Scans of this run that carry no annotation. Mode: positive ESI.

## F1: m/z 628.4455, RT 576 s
(355.0685) 999; (87.0447) 826; (308.1507) 800; (356.0685) 753; (568.4231) 748; (569.4149) 738; (203.1318) 669; (372.0954) 622; (371.1013) 565; (326.1517) 555; (626.4328) 549; (261.1640) 534; (297.0802) 513; (463.2942) 507; (364.2138) 497; (374.1071) 419; (138.0596) 413; (365.1810) 408

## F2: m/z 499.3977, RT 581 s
(499.3976) 999; (146.0914) 77; (230.2510) 69; (132.1042) 68; (275.0980) 68; (155.0150) 67; (369.1964) 66; (182.8913) 63; (194.1125) 63; (227.1517) 62; (263.1536) 62; (381.3570) 60; (314.1159) 59; (285.1821) 58; (151.0363) 56; (389.2348) 55; (208.1096) 54; (376.3619) 54

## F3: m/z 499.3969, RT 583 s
(499.3962) 999; (113.0760) 87; (497.3227) 87; (135.1141) 80; (417.3743) 79; (482.3844) 75; (203.1781) 74; (251.1636) 71; (333.1818) 71; (350.2527) 71; (395.3451) 70; (125.0208) 68; (241.1668) 63; (251.1180) 59; (496.3590) 59; (209.0796) 58; (456.3449) 58; (153.1175) 57

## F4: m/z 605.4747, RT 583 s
(605.4734) 999; (307.2254) 382; (603.3937) 254; (308.2283) 90; (138.0316) 79; (365.2264) 76; (321.2445) 75; (144.0734) 71; (381.3057) 71; (235.1324) 65; (322.2331) 64; (256.1352) 63; (206.1194) 61; (223.1009) 61; (125.0917) 60; (308.2581) 60; (414.2483) 60; (291.1575) 59

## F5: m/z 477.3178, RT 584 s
(477.3198) 999; (365.1959) 381; (258.1862) 205; (243.1615) 198; (366.1985) 193; (153.0549) 152; (417.3013) 148; (109.1097) 139; (213.1577) 139; (123.1141) 136; (177.1143) 136; (207.0923) 136; (105.9805) 122; (341.9425) 122; (149.0272) 120; (122.0160) 113; (419.3209) 113; (259.1887) 111

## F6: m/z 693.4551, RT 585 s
(693.4556) 999; (505.3448) 423; (691.4527) 369; (691.5372) 179; (135.0630) 170; (227.1242) 156; (506.3515) 156; (691.2387) 151; (690.5090) 149; (177.1196) 147; (211.1108) 147; (394.2265) 147; (524.3685) 145; (147.1211) 142; (303.2331) 140; (340.9581) 138; (691.3757) 136; (354.1504) 133

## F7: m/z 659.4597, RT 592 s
(659.4635) 999; (547.3340) 235; (599.4437) 207; (600.4413) 188; (353.2040) 173; (223.1432) 150; (578.4581) 135; (548.3380) 111; (333.1413) 110; (465.3307) 110; (577.4485) 102; (252.1298) 98; (417.2733) 92; (487.3176) 83; (463.2947) 76; (435.2083) 67; (334.1299) 60; (341.3107) 57

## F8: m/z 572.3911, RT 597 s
(572.3915) 999; (266.1344) 274; (512.3670) 272; (460.2653) 235; (400.2449) 234; (461.2626) 210; (317.1775) 190; (248.1250) 188; (202.1220) 169; (513.3599) 152; (267.1375) 151; (174.1350) 126; (512.4340) 125; (569.4331) 113; (188.1133) 105; (290.2086) 105; (159.8632) 96; (177.1329) 91

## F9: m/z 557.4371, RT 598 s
(557.4401) 999; (234.1094) 156; (446.2490) 142; (248.1308) 106; (554.8840) 95; (166.1340) 94; (251.1191) 88; (259.2080) 83; (388.1954) 83; (390.1600) 83; (517.2510) 83; (236.1269) 82; (279.1877) 80; (361.1918) 80; (213.0736) 79; (386.1653) 79; (286.8456) 77; (383.1789) 77

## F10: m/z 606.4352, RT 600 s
(276.1589) 999; (258.1503) 643; (606.4323) 570; (322.1654) 468; (434.2908) 383; (217.1237) 367; (336.1840) 333; (364.1732) 265; (604.4088) 242; (603.4982) 240; (277.1631) 226; (494.3081) 224; (259.1558) 201; (313.2161) 196; (435.2897) 185; (338.2478) 182; (149.0978) 180; (417.6583) 166

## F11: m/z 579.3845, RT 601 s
(579.3853) 999; (577.3711) 404; (468.2535) 167; (465.2400) 161; (576.4026) 144; (467.2545) 132; (129.0601) 122; (413.2700) 120; (337.1229) 117; (395.2062) 111; (559.8635) 108; (169.0885) 107; (576.3671) 105; (518.3459) 102; (213.1057) 98; (371.2497) 98; (209.1458) 96; (367.1819) 93

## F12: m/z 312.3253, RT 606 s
(312.3235) 999; (116.1105) 170; (114.0926) 154; (102.0898) 152; (268.2723) 152; (130.1258) 139; (310.3181) 119; (272.2231) 116; (212.1054) 104; (296.1578) 101; (247.1796) 96; (255.1529) 86; (184.1159) 83; (214.0902) 76; (284.3392) 68

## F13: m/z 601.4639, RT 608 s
(601.4624) 999; (557.4833) 80; (433.2417) 67; (598.3613) 67; (205.8698) 62; (265.1365) 58; (598.3155) 58; (265.0977) 56; (461.3812) 56; (387.4240) 55; (308.2172) 54; (422.2404) 54; (436.2134) 54; (534.4673) 54; (467.1548) 53; (148.0920) 52; (183.1274) 52; (255.1229) 52

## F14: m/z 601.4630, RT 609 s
(601.4631) 999; (599.4561) 100; (193.1436) 63; (295.1856) 63; (133.0879) 61; (177.1061) 60; (539.3672) 58; (364.1969) 53; (227.1268) 49; (599.3964) 49; (233.1821) 48; (514.2569) 48; (554.8126) 48; (259.0955) 47; (304.2262) 47; (465.1541) 47; (547.2952) 47; (124.0531) 46

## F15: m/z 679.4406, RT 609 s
(679.4349) 999; (677.4197) 712; (577.4521) 363; (237.0722) 340; (607.3864) 332; (239.0887) 291; (552.3302) 248; (193.0873) 224; (495.2705) 205; (133.0879) 203; (551.3373) 201; (567.2993) 189; (578.4507) 176; (664.4648) 176; (663.4619) 168; (293.1699) 154; (410.2558) 148; (221.0831) 144

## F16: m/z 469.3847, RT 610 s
(469.3857) 999; (105.0738) 50; (153.1318) 48; (361.7092) 46; (407.3985) 44; (123.1162) 43; (193.0830) 40; (391.2008) 40; (342.2732) 40; (104.9271) 39; (216.8330) 39; (411.9813) 39; (107.0493) 38; (399.1434) 38; (433.4029) 37; (300.1600) 36; (331.1411) 36; (330.2375) 33

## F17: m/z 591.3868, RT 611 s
(591.3833) 999; (531.3679) 309; (211.0598) 251; (213.0771) 249; (310.3145) 219; (327.3380) 168; (479.2606) 161; (533.3804) 157; (309.1270) 154; (267.1574) 135; (369.1492) 135; (149.0591) 116; (481.2762) 114; (285.1388) 108; (329.1411) 101; (179.1176) 99; (237.1397) 99; (123.0791) 95

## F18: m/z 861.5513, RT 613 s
(527.2983) 999; (415.1766) 847; (471.2372) 639; (581.2375) 464; (528.3058) 449; (472.2380) 394; (731.4186) 360; (416.1797) 218; (563.2301) 213; (861.5530) 189; (675.3514) 165; (637.2955) 155; (732.4227) 137; (582.2399) 131; (529.3076) 119; (564.2333) 118; (619.2877) 112; (620.2933) 110

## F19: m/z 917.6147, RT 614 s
(527.3019) 999; (471.2418) 858; (693.3645) 817; (415.1763) 728; (581.2402) 705; (637.3042) 612; (731.4160) 596; (582.2429) 561; (638.3010) 513; (675.3503) 476; (528.3033) 410; (472.2439) 409; (619.2940) 366; (563.2274) 321; (732.4220) 320; (564.2342) 316; (529.3053) 312; (676.3583) 298

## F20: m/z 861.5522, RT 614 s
(415.1787) 999; (527.2994) 943; (471.2383) 732; (581.2378) 452; (528.3035) 437; (861.5525) 401; (472.2408) 369; (637.3008) 295; (563.2192) 275; (416.1746) 239; (620.2905) 208; (163.1108) 162; (732.4175) 149; (731.4229) 143; (676.3471) 120; (583.3607) 115; (200.1183) 106; (800.5413) 103

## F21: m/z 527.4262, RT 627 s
(527.4275) 999; (339.2166) 122; (458.3416) 113; (357.1342) 100; (133.0995) 94; (151.0750) 94; (525.3000) 90; (84.0810) 86; (481.2660) 86; (493.3551) 84; (508.6202) 82; (132.1060) 81; (95.1035) 79; (213.0909) 79; (507.2314) 79; (312.9816) 78; (431.3404) 76; (209.0794) 75

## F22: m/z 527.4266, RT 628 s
(527.4286) 999; (416.1520) 87; (86.1072) 72; (524.3186) 69; (191.9028) 64; (361.2824) 64; (381.3250) 64; (289.1022) 63; (501.3350) 63; (194.9549) 62; (120.8615) 61; (483.3269) 59; (162.9011) 58; (441.3185) 57; (97.0657) 56; (137.0571) 56; (457.2489) 56; (170.8117) 54

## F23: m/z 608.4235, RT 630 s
(608.4200) 999; (605.4008) 541; (606.4016) 477; (87.0435) 466; (239.0562) 363; (273.0506) 301; (221.0422) 251; (440.1293) 218; (240.0625) 209; (283.3282) 201; (200.1292) 190; (435.3449) 187; (605.4753) 179; (184.9262) 173; (181.0942) 170; (264.2635) 170; (606.2845) 170; (334.2707) 167

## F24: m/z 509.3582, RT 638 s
(509.3552) 999; (507.3338) 205; (149.0612) 196; (506.2875) 196; (398.2360) 193; (424.8218) 189; (408.7802) 180; (171.0950) 171; (110.0711) 150; (255.0609) 143; (373.1670) 139; (417.3653) 139; (221.0864) 134; (226.1366) 134; (435.2467) 130; (160.0769) 123; (363.7804) 121; (133.1041) 116

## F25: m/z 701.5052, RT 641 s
(701.5052) 999; (157.1222) 192; (224.1019) 181; (561.5200) 175; (340.2840) 152; (99.1213) 133; (619.2467) 130; (219.2170) 127; (589.3908) 125; (590.3832) 125; (351.3512) 120; (274.7652) 118; (459.3232) 118; (257.2473) 116; (247.2491) 115; (459.4162) 115; (124.9030) 113; (371.1662) 113

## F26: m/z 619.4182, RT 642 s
(619.4221) 999; (507.2944) 213; (538.4450) 199; (220.1894) 147; (616.5983) 147; (417.2527) 136; (335.3954) 134; (217.0855) 130; (217.1060) 130; (616.4617) 126; (128.9046) 120; (175.0705) 120; (190.9023) 116; (561.4509) 116; (443.3138) 114; (272.0011) 112; (316.9868) 112; (373.2602) 112

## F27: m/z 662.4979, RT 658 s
(662.4996) 999; (552.3607) 441; (262.1503) 370; (553.3560) 358; (551.3360) 346; (659.4707) 341; (125.0632) 316; (554.3496) 300; (659.6498) 279; (295.1475) 275; (269.2480) 270; (175.1313) 262; (568.3637) 262; (438.2475) 250; (489.3609) 250; (135.1121) 246; (381.1985) 246; (335.9494) 241

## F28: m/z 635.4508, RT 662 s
(635.4503) 999; (633.4384) 332; (523.3220) 228; (521.3096) 141; (523.3914) 111; (409.1791) 103; (471.3467) 103; (579.3732) 102; (633.4936) 102; (135.0797) 100; (268.3029) 99; (310.3195) 96; (177.0912) 94; (109.0977) 92; (467.2476) 92; (101.0665) 91; (163.9971) 87; (455.3399) 87

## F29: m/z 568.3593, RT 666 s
(310.2562) 999; (172.0801) 921; (282.2792) 713; (409.3279) 470; (310.3089) 453; (568.3615) 418; (331.1188) 396; (299.3022) 325; (311.3081) 293; (312.2563) 252; (309.3217) 236; (154.0689) 208; (311.2580) 199; (343.2158) 193; (333.1097) 182; (436.3343) 163; (522.4633) 158; (283.2813) 154

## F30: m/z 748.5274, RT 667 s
(748.5323) 999; (688.5087) 267; (636.4089) 178; (322.2243) 168; (445.0179) 163; (666.5181) 163; (276.1932) 148; (689.5108) 134; (553.3868) 131; (222.1193) 129; (305.2840) 127; (313.1824) 127; (167.8191) 123; (184.0674) 121; (269.0970) 119; (473.5788) 119; (504.3753) 119; (632.5583) 119

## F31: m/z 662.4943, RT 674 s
(662.4976) 999; (551.3860) 254; (44.9857) 167; (107.9728) 150; (361.0258) 150; (613.5109) 147; (389.2224) 143; (481.5851) 139; (550.3730) 137; (322.0674) 134; (429.1598) 134; (116.9901) 132; (607.3962) 126; (446.2727) 121; (158.9639) 119; (365.1924) 117; (435.3507) 113; (529.3743) 113

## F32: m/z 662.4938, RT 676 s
(662.4954) 999; (550.3691) 310; (158.9620) 254; (551.3250) 172; (226.9532) 161; (551.3733) 160; (660.5902) 125; (533.3646) 121; (256.8353) 116; (318.8819) 105; (189.0111) 103; (392.3536) 103; (188.1703) 100; (269.1358) 97; (439.2075) 97; (549.9402) 97; (227.1300) 95; (553.4046) 95

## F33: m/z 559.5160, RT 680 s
(559.5140) 999; (515.3212) 275; (557.4500) 186; (372.2346) 168; (330.2053) 160; (225.1782) 158; (293.1248) 155; (425.1745) 153; (542.3688) 150; (556.4520) 150; (415.2969) 147; (216.9240) 140; (362.2315) 140; (359.2225) 137; (158.9659) 135; (231.0415) 130; (329.1730) 130; (107.9666) 127

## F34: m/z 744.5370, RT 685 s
(744.5362) 999; (308.1495) 174; (742.5200) 163; (684.5170) 99; (121.1109) 86; (147.1213) 84; (572.3873) 82; (189.0908) 79; (510.3395) 74; (688.5267) 73; (233.0978) 72; (203.1325) 66; (603.6396) 63; (253.1093) 62; (87.0432) 61; (306.1338) 61; (685.5184) 61; (538.8242) 60

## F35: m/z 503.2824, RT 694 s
(503.2803) 999; (162.0927) 161; (218.0232) 147; (457.2804) 147; (399.3106) 144; (459.3121) 137; (399.2348) 135; (341.1907) 133; (216.9415) 130; (148.0291) 128; (193.0804) 128; (311.1803) 125; (198.9974) 123; (226.8577) 123; (227.1841) 123; (265.9107) 123; (266.8484) 123; (439.0121) 116

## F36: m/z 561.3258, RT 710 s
(559.5206) 999; (559.3832) 549; (561.3253) 466; (515.3226) 266; (423.7058) 228; (300.9713) 208; (265.2704) 197; (357.1529) 191; (559.5973) 180; (275.0985) 169; (225.0866) 166; (319.1818) 164; (455.3738) 164; (500.2782) 164; (179.0648) 155; (265.8956) 155; (430.7729) 155; (559.4605) 155

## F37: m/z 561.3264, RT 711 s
(559.3827) 999; (561.3262) 592; (559.5223) 508; (559.4594) 206; (145.9116) 197; (515.3181) 171; (513.5123) 158; (275.1910) 153; (220.9988) 147; (138.9117) 145; (233.0684) 142; (136.0959) 138; (373.1995) 136; (208.9713) 131; (140.0432) 127; (541.4550) 127; (380.9310) 125; (213.0601) 120

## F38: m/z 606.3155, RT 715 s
(606.3160) 999; (282.3129) 359; (603.4041) 320; (229.1383) 195; (475.2790) 170; (408.9883) 161; (304.9761) 154; (394.2413) 152; (138.0943) 145; (425.1446) 143; (147.0774) 141; (206.1461) 136; (435.3203) 136; (400.2715) 134; (203.1375) 132; (398.9641) 132; (471.3393) 132; (541.4557) 132

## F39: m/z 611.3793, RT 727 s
(609.6785) 999; (608.6643) 892; (609.4267) 735; (608.4187) 690; (435.3434) 439; (367.1627) 349; (216.9211) 345; (307.2132) 318; (609.1953) 309; (50.9298) 296; (268.1489) 269; (270.9818) 269; (396.7567) 269; (358.9588) 264; (381.2941) 264; (435.4128) 264; (88.0531) 255; (282.3157) 255

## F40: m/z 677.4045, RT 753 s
(677.4017) 999; (226.9485) 263; (495.2634) 233; (342.2158) 178; (131.0705) 164; (499.1995) 152; (87.0448) 147; (280.9833) 147; (463.1623) 138; (607.3893) 138; (406.3152) 128; (264.1657) 126; (675.4869) 126; (509.3278) 123; (487.3194) 121; (605.2552) 121; (674.4437) 121; (331.1261) 119

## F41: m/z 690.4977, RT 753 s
(577.3769) 999; (690.4985) 757; (688.5011) 703; (515.2438) 523; (221.0119) 484; (209.9911) 476; (336.9754) 476; (522.3481) 476; (377.2668) 468; (291.1533) 453; (362.6505) 445; (487.9120) 445; (208.7916) 437; (360.0093) 437; (201.1478) 429; (440.1154) 421; (130.1550) 414; (284.2817) 414

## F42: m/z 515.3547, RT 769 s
(515.3536) 999; (256.2644) 528; (283.2670) 242; (512.4952) 215; (147.0083) 160; (119.0852) 158; (158.9652) 158; (173.0381) 158; (403.2221) 153; (284.2666) 146; (343.0694) 146; (284.2934) 142; (274.2812) 137; (357.2032) 137; (283.3089) 135; (372.1513) 135; (257.2634) 133; (314.9976) 130

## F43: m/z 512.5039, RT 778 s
(512.4980) 999; (256.2643) 684; (283.2582) 534; (257.2674) 364; (177.1095) 349; (252.1650) 335; (176.0740) 315; (267.1251) 315; (148.9815) 310; (226.9420) 310; (401.1647) 310; (90.9777) 306; (214.2538) 296; (256.0212) 296; (299.1664) 296; (413.1413) 296; (355.8291) 291; (509.2720) 291

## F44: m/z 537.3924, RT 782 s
(537.3908) 999; (282.2797) 123; (371.1576) 110; (180.9039) 106; (162.0949) 103; (175.0802) 100; (216.9410) 92; (535.3287) 92; (505.2494) 90; (217.8027) 85; (277.1779) 85; (209.0705) 84; (369.2598) 80; (444.8072) 80; (169.9784) 79; (266.9777) 79; (272.0785) 79; (283.0900) 79

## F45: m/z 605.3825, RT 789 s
(537.3940) 999; (282.3162) 293; (603.4074) 204; (538.3964) 149; (124.0889) 100; (283.3451) 96; (603.3224) 94; (87.0451) 93; (163.0002) 91; (89.0633) 90; (539.6136) 89; (473.3153) 86; (349.2561) 82; (479.2848) 80; (402.9499) 77; (199.9578) 76; (388.9246) 75; (332.9094) 73

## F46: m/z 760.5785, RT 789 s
(184.0726) 999; (537.3992) 110; (242.2809) 109; (760.5822) 91; (757.5536) 81; (538.4045) 77; (107.9688) 67; (350.9596) 66; (203.1275) 64; (146.9863) 62; (234.8401) 62; (185.0762) 58; (422.9602) 58; (510.0343) 58; (83.0870) 57; (88.0513) 57; (186.1285) 57; (112.8942) 56

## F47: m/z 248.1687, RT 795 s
(124.0854) 999; (125.0915) 227; (165.1101) 225; (148.0896) 182; (107.0603) 164; (83.0706) 156; (108.0678) 123; (117.0674) 121; (157.0382) 112; (147.0801) 108; (164.1134) 108; (246.2367) 102; (189.1182) 95; (149.0903) 93; (92.0557) 89; (149.1121) 87; (163.1167) 87; (161.0945) 86

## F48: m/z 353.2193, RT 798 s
(230.1405) 999; (148.0881) 616; (124.0866) 240; (149.0946) 151; (128.9609) 145; (147.8577) 139; (189.1182) 131; (190.1200) 117; (149.0702) 106; (142.1087) 102; (250.8565) 102; (124.1110) 100; (232.1460) 96; (214.1110) 84; (216.9242) 82; (231.1425) 80; (114.9778) 78; (239.7702) 76

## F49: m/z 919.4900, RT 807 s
(292.0972) 999; (204.0867) 790; (657.2325) 775; (562.9014) 626; (274.0895) 522; (274.0954) 507; (548.5281) 507; (806.2223) 507; (754.5469) 500; (823.6489) 500; (419.1544) 485; (890.5383) 477; (197.0423) 403; (216.9475) 388; (353.7430) 365; (541.9987) 350; (829.8618) 350; (293.1010) 343

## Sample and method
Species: Mus musculus
Acquired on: maXis
Study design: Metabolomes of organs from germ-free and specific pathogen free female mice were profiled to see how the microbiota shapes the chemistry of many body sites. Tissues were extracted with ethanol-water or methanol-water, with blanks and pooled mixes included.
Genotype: specific pathogen free
Sex: female
Extract: ethanol-water (9:1)
Health: healthy
Method: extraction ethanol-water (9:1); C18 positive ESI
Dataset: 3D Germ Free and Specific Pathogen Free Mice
